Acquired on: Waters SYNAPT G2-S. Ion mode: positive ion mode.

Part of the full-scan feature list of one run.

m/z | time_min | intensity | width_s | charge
118.0862 | 7.79 | 1.8e3 | 67 | -
755.6189 | 7.87 | 1.9e3 | 34 | -
823.7139 | 7.87 | 1.7e3 | 29 | -
627.9062 | 7.93 | 2.7e3 | 26 | -
215.8892 | 7.93 | 2.7e3 | 71 | -
117.9594 | 7.93 | 2.5e3 | 80 | -
747.9592 | 8.02 | 3.1e3 | 37 | -
711.4218 | 8.02 | 2.6e3 | 21 | -
777.4819 | 8.08 | 3.0e3 | 22 | -
570.3437 | 8.08 | 2.5e3 | 21 | -
413.2642 | 8.08 | 2.0e3 | 59 | -
594.0144 | 8.16 | 2.1e3 | 33 | -
243.8839 | 8.16 | 2.0e3 | 50 | -
815.4919 | 8.37 | 3.6e3 | 21 | -
325.2085 | 8.37 | 3.1e3 | 21 | -
727.2798 | 10.92 | 3.6e3 | 26 | -
788.0998 | 10.92 | 3.6e3 | 21 | -
697.7848 | 10.92 | 3.5e3 | 21 | -
684.0978 | 10.92 | 3.3e3 | 21 | 3
723.0576 | 11.00 | 3.6e3 | 38 | -
750.8874 | 11.00 | 3.4e3 | 17 | -
686.7658 | 11.00 | 3.4e3 | 29 | -
714.7929 | 11.06 | 3.5e3 | 21 | -
798.7123 | 11.06 | 3.5e3 | 29 | -
707.2932 | 11.06 | 3.4e3 | 42 | -
676.2697 | 11.06 | 3.4e3 | 62 | -
762.5008 | 11.06 | 3.2e3 | 63 | -
728.7860 | 11.06 | 3.2e3 | 29 | -
708.1180 | 11.06 | 3.1e3 | 34 | -
741.9733 | 11.06 | 3.1e3 | 42 | -
730.4532 | 11.06 | 3.0e3 | 38 | -
751.9789 | 11.06 | 2.9e3 | 29 | -
797.5251 | 11.14 | 3.6e3 | 41 | -
724.7998 | 11.14 | 3.4e3 | 21 | -
740.4851 | 11.14 | 3.3e3 | 38 | -
727.9588 | 11.14 | 3.3e3 | 33 | -
725.6694 | 11.14 | 3.1e3 | 29 | -
672.4156 | 11.14 | 2.7e3 | 29 | -
817.5290 | 11.20 | 3.0e3 | 41 | -
781.8931 | 11.20 | 2.8e3 | 17 | -
686.9326 | 11.20 | 2.7e3 | 38 | -
754.8782 | 11.20 | 2.7e3 | 25 | -
720.2870 | 11.26 | 3.0e3 | 53 | -
649.4148 | 11.35 | 3.5e3 | 49 | -
715.8700 | 11.35 | 3.0e3 | 34 | -
734.1365 | 11.35 | 2.9e3 | 25 | -
842.5330 | 11.35 | 2.3e3 | 17 | -
737.2719 | 11.41 | 3.6e3 | 25 | -
646.4216 | 11.41 | 3.3e3 | 21 | -
677.4443 | 11.41 | 3.1e3 | 41 | 2
746.0796 | 11.41 | 3.0e3 | 37 | -
674.4352 | 11.41 | 2.9e3 | 37 | -
772.0981 | 11.41 | 2.8e3 | 21 | -
744.8867 | 11.41 | 2.8e3 | 33 | -
737.6356 | 11.41 | 2.6e3 | 34 | -
714.2813 | 11.41 | 2.6e3 | 49 | -
782.5057 | 11.41 | 2.4e3 | 22 | -
737.0705 | 11.49 | 3.2e3 | 34 | -
710.4472 | 11.49 | 3.2e3 | 75 | -
742.8821 | 11.49 | 2.6e3 | 25 | -
663.2705 | 11.49 | 2.5e3 | 41 | -
746.2784 | 11.49 | 2.5e3 | 29 | -
775.8928 | 11.49 | 2.4e3 | 33 | -
769.4829 | 11.55 | 3.4e3 | 34 | -
750.4675 | 11.55 | 3.2e3 | 71 | -
698.4486 | 11.55 | 3.2e3 | 37 | 2
663.4308 | 11.55 | 2.8e3 | 41 | -
727.7995 | 11.55 | 2.4e3 | 29 | -
753.2993 | 11.55 | 2.3e3 | 29 | -
670.9345 | 11.55 | 2.1e3 | 25 | -
713.6141 | 11.55 | 2.1e3 | 24 | -
723.7863 | 11.55 | 2.0e3 | 33 | -
673.2718 | 11.55 | 2.0e3 | 46 | -
791.5173 | 11.63 | 3.6e3 | 20 | -
659.4116 | 11.63 | 3.5e3 | 51 | -
753.5007 | 11.63 | 3.3e3 | 34 | -
712.9596 | 11.63 | 3.0e3 | 25 | -
716.4452 | 11.63 | 3.0e3 | 46 | -
718.4723 | 11.63 | 2.9e3 | 49 | -
705.2866 | 11.63 | 2.7e3 | 46 | -
716.2715 | 11.63 | 2.6e3 | 29 | -
699.2617 | 11.63 | 2.5e3 | 20 | -
722.3023 | 11.63 | 1.9e3 | 29 | 2
680.4452 | 11.69 | 3.3e3 | 54 | -
711.4610 | 11.69 | 2.8e3 | 53 | -
782.5182 | 11.69 | 2.3e3 | 20 | -
779.4899 | 11.69 | 2.2e3 | 49 | -
810.5149 | 11.69 | 2.0e3 | 49 | -
637.4055 | 11.69 | 1.7e3 | 41 | -
745.4907 | 11.75 | 3.1e3 | 32 | -
701.4595 | 11.75 | 2.9e3 | 20 | -
676.4347 | 11.75 | 2.6e3 | 37 | -
765.3018 | 11.75 | 2.5e3 | 37 | -
794.5228 | 11.75 | 2.5e3 | 41 | -
727.4558 | 11.75 | 2.3e3 | 70 | -
687.4245 | 11.75 | 2.2e3 | 24 | -
757.4744 | 11.75 | 1.6e3 | 74 | -
725.4603 | 11.83 | 2.8e3 | 54 | -
760.4907 | 11.83 | 2.6e3 | 32 | -
720.4504 | 11.83 | 2.4e3 | 37 | -
